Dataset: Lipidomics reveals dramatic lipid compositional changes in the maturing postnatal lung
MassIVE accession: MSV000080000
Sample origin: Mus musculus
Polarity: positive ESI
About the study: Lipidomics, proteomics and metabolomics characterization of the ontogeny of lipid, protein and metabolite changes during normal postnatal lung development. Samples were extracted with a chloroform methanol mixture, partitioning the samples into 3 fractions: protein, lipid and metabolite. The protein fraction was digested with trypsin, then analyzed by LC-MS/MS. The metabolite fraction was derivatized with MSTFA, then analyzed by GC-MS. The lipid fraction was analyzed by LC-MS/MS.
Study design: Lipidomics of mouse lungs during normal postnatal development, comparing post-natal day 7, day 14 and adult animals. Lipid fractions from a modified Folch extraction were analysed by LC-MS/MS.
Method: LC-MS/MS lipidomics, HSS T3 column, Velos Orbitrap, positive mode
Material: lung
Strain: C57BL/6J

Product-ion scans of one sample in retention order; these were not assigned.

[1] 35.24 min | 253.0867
m/z 236.1546 / 447, 235.1572 / 1000, 221.0644 / 44, 217.1640 / 64, 210.9857 / 209, 210.1351 / 38, 197.0628 / 53, 196.0871 / 819, 195.0188 / 135, 194.1092 / 40, 193.1000 / 52, 181.1232 / 31, 180.1314 / 22, 179.0685 / 23, 178.0821 / 132, 156.1259 / 26, 154.0713 / 39, 138.0482 / 373

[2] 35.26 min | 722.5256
m/z 704.4656 / 133, 496.3261 / 790, 478.3983 / 303, 468.3150 / 1000, 450.3099 / 355, 184.0350 / 458

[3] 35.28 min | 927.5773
m/z 910.8339 / 180, 909.6932 / 1000, 897.4387 / 143, 896.5958 / 112, 882.8514 / 136, 868.6794 / 104, 867.5897 / 151, 816.6769 / 115, 795.6184 / 117, 742.6372 / 111, 672.2245 / 117, 667.6455 / 177, 622.6089 / 335, 621.5664 / 144, 543.4647 / 561, 541.4052 / 815, 387.3671 / 117, 385.3092 / 102

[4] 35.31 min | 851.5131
m/z 833.4178 / 515, 792.8312 / 55, 777.5305 / 236, 764.3937 / 124, 759.5566 / 66, 697.5530 / 118, 679.3896 / 61, 666.6616 / 75, 623.4022 / 52, 465.3380 / 79, 389.3021 / 73, 387.2165 / 1000, 385.1793 / 652, 311.2035 / 71, 295.1461 / 98, 293.1963 / 63, 286.8393 / 67, 183.9980 / 107

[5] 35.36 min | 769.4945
m/z 628.5346 / 37, 597.4863 / 35, 586.4520 / 29, 485.2018 / 34, 361.9231 / 21, 359.2556 / 270, 341.2445 / 31, 313.2715 / 314, 285.2180 / 117, 267.2089 / 92, 187.1459 / 39, 185.0754 / 145, 184.0719 / 1000

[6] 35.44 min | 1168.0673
m/z 704.0650 / 769, 676.0714 / 63, 604.0727 / 113, 576.0779 / 339, 112.0750 / 1000

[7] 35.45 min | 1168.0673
m/z 1151.0767 / 69, 1150.0345 / 23, 704.6614 / 50, 704.0275 / 1000, 676.1376 / 46, 604.0675 / 115, 576.0675 / 198

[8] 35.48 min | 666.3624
m/z 621.3056 / 1000, 565.2438 / 125, 509.1813 / 416, 453.1197 / 85, 433.1511 / 66, 335.1747 / 98, 279.1125 / 97, 271.2034 / 71, 223.0500 / 44, 215.1413 / 30

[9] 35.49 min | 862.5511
m/z 705.1508 / 71, 655.5772 / 80, 509.8802 / 78, 509.1977 / 474, 503.2108 / 437, 485.2007 / 1000, 479.2068 / 71, 461.2004 / 291, 447.7083 / 62, 446.8354 / 67, 442.0905 / 60, 369.2173 / 62, 207.9961 / 269, 199.8021 / 55, 184.0719 / 903, 163.1163 / 62, 90.0183 / 57

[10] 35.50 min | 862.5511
m/z 845.5533 / 99, 844.7168 / 161, 826.6028 / 83, 820.4857 / 53, 804.5826 / 54, 803.6046 / 234, 789.4907 / 138, 788.5581 / 46, 775.5409 / 70, 677.6371 / 160, 623.4995 / 40, 537.3334 / 70, 510.8554 / 58, 510.0441 / 49, 509.2140 / 1000, 507.3195 / 65, 485.2382 / 882, 461.1971 / 218

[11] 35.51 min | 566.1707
m/z 548.2665 / 161, 521.0884 / 1000, 510.2248 / 245, 509.2720 / 34, 503.1401 / 21, 425.4899 / 51, 372.0829 / 51, 371.1135 / 36, 336.3163 / 24, 298.9521 / 78, 297.1817 / 55, 281.1476 / 37, 272.1868 / 29, 223.0844 / 46, 184.1569 / 21

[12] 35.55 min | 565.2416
m/z 547.4196 / 31, 510.0515 / 25, 509.1949 / 1000, 453.1390 / 69, 371.0386 / 213, 335.1724 / 182, 279.0700 / 51, 271.1664 / 107, 241.2731 / 27, 215.1568 / 57

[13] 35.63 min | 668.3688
m/z 623.3124 / 1000, 622.3090 / 123, 567.2490 / 89, 566.2457 / 28, 511.1870 / 269, 510.1854 / 155, 509.1808 / 33, 455.1250 / 38, 454.1241 / 40, 435.1584 / 21, 434.1548 / 27, 337.1807 / 29, 336.1779 / 55, 335.1746 / 29, 280.1155 / 40, 279.1123 / 35, 272.2070 / 32, 271.2040 / 25

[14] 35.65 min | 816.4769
m/z 816.4855 / 263, 798.6333 / 132, 797.7179 / 68, 771.4384 / 40, 757.5299 / 25, 753.3922 / 42, 735.5237 / 41, 644.4299 / 58, 631.6646 / 188, 599.5517 / 47, 480.2797 / 27, 462.2269 / 41, 461.1917 / 121, 360.2213 / 24, 337.2425 / 490, 196.0344 / 1000, 194.9129 / 435, 183.9966 / 370

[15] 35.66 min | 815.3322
m/z 797.6471 / 142, 796.6493 / 87, 770.5830 / 35, 752.5062 / 46, 741.4716 / 57, 643.5458 / 101, 630.6362 / 173, 629.5004 / 74, 598.6385 / 34, 597.5515 / 48, 461.1771 / 116, 438.1718 / 156, 437.2506 / 134, 360.3091 / 93, 359.2545 / 96, 194.9437 / 1000, 185.0351 / 38, 184.0367 / 419

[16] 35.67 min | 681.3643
m/z 664.3974 / 53, 663.4068 / 450, 662.6281 / 169, 651.3818 / 73, 646.3727 / 65, 634.7595 / 71, 623.3038 / 61, 622.2966 / 1000, 621.3261 / 356, 540.5728 / 107, 527.4073 / 88, 496.5121 / 393, 495.4997 / 56, 408.1783 / 76, 395.9240 / 58, 186.0978 / 65, 185.0050 / 86, 184.0531 / 382

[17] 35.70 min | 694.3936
m/z 676.4877 / 434, 638.4245 / 37, 636.4429 / 38, 633.4271 / 26, 622.3294 / 26, 621.4001 / 618, 553.6284 / 41, 551.6309 / 22, 468.3558 / 20, 184.8462 / 61, 183.9690 / 1000

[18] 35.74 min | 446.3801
m/z 438.9336 / 58, 431.0520 / 70, 430.1157 / 1000, 429.3086 / 664, 428.2993 / 335, 417.8556 / 33, 411.3913 / 296, 410.3572 / 33, 401.1529 / 46, 391.2920 / 32, 383.2638 / 164, 382.4660 / 64, 365.1498 / 71, 341.9482 / 53, 257.1663 / 222, 241.2418 / 30, 229.1089 / 184, 221.1579 / 33

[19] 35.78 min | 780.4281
m/z 762.3774 / 1000, 737.5526 / 24, 722.3865 / 26, 721.4802 / 396, 720.2059 / 53, 639.5018 / 392, 638.5126 / 27, 633.3910 / 22, 621.5176 / 84, 597.5000 / 53, 595.4713 / 565, 417.2866 / 22, 392.3320 / 65, 364.3212 / 29, 361.2983 / 214, 335.2543 / 27, 183.9934 / 309, 160.0114 / 115

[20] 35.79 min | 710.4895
m/z 693.8076 / 296, 692.4644 / 1000, 680.5811 / 299, 665.4119 / 640, 655.4755 / 334, 622.2249 / 325, 621.3698 / 334, 586.6187 / 290, 574.5115 / 283, 569.5076 / 386, 556.5975 / 339, 522.1273 / 279, 426.2616 / 291, 337.8036 / 282, 318.2087 / 375, 261.1857 / 299, 186.0256 / 418, 183.9594 / 358

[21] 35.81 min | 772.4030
m/z 755.4210 / 56, 754.4930 / 552, 713.4948 / 174, 712.6749 / 51, 692.1530 / 40, 674.6201 / 135, 631.7169 / 95, 600.5920 / 76, 589.5787 / 38, 520.2535 / 30, 518.3605 / 52, 496.4053 / 74, 450.3200 / 38, 443.1635 / 40, 385.3618 / 30, 338.2859 / 67, 337.3243 / 96, 184.0174 / 1000

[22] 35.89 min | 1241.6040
m/z 1224.2471 / 89, 1198.0770 / 107, 1167.7091 / 177, 1154.9800 / 143, 972.8394 / 124, 934.6552 / 59, 915.5906 / 51, 886.5098 / 203, 865.5056 / 49, 863.7998 / 90, 857.4104 / 32, 828.5433 / 60, 819.6725 / 73, 779.4871 / 55, 701.5309 / 115, 669.6235 / 104, 621.2987 / 1000, 509.2769 / 75

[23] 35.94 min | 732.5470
m/z 714.4974 / 30, 591.4843 / 170, 573.4641 / 120, 547.5088 / 144, 184.8659 / 24, 183.9716 / 1000

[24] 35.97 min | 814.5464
m/z 796.6458 / 310, 778.4150 / 64, 769.3314 / 74, 751.6116 / 169, 741.3860 / 58, 733.6160 / 81, 673.5614 / 55, 643.5804 / 163, 629.5614 / 1000, 628.5542 / 64, 597.5090 / 201, 484.2039 / 59, 478.4510 / 80, 461.2287 / 67, 437.2642 / 143, 359.2218 / 539, 267.1193 / 96, 184.0364 / 601

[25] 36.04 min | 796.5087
m/z 779.5815 / 95, 778.4683 / 1000, 760.6862 / 35, 738.3511 / 35, 737.4952 / 348, 736.5234 / 39, 722.5421 / 31, 704.4550 / 37, 698.6123 / 97, 655.4763 / 230, 624.4955 / 205, 613.4902 / 31, 362.2130 / 96, 361.2244 / 123, 339.2480 / 62, 338.3054 / 158, 337.2258 / 125, 184.0069 / 175

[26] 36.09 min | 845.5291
m/z 845.5229 / 193, 747.5597 / 30, 673.5137 / 103, 662.4764 / 51, 509.2533 / 36, 410.2759 / 36, 388.2882 / 35, 387.2882 / 61, 385.2671 / 46, 363.2870 / 116, 338.2736 / 51, 185.0762 / 114, 184.0719 / 1000, 124.9984 / 39, 121.1004 / 30, 120.9654 / 71, 107.0854 / 27, 95.0849 / 39

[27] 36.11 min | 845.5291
m/z 827.5165 / 1000, 809.6277 / 234, 786.5208 / 300, 753.5139 / 162, 747.5795 / 100, 673.5986 / 514, 660.5774 / 532, 659.7163 / 94, 509.4231 / 229, 508.3256 / 326, 507.2827 / 97, 458.2423 / 188, 387.2793 / 202, 385.2520 / 251, 363.2372 / 473, 361.2736 / 156, 225.1272 / 185, 183.9910 / 163

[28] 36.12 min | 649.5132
m/z 186.0762 / 143, 185.0756 / 288, 184.0720 / 1000, 124.9990 / 29

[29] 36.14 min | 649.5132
m/z 631.6353 / 164, 186.0332 / 176, 185.0423 / 338, 184.0153 / 1000

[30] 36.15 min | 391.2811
m/z 373.2870 / 38, 279.0635 / 1000, 261.1477 / 190, 166.9673 / 175, 148.9200 / 987, 113.0673 / 365
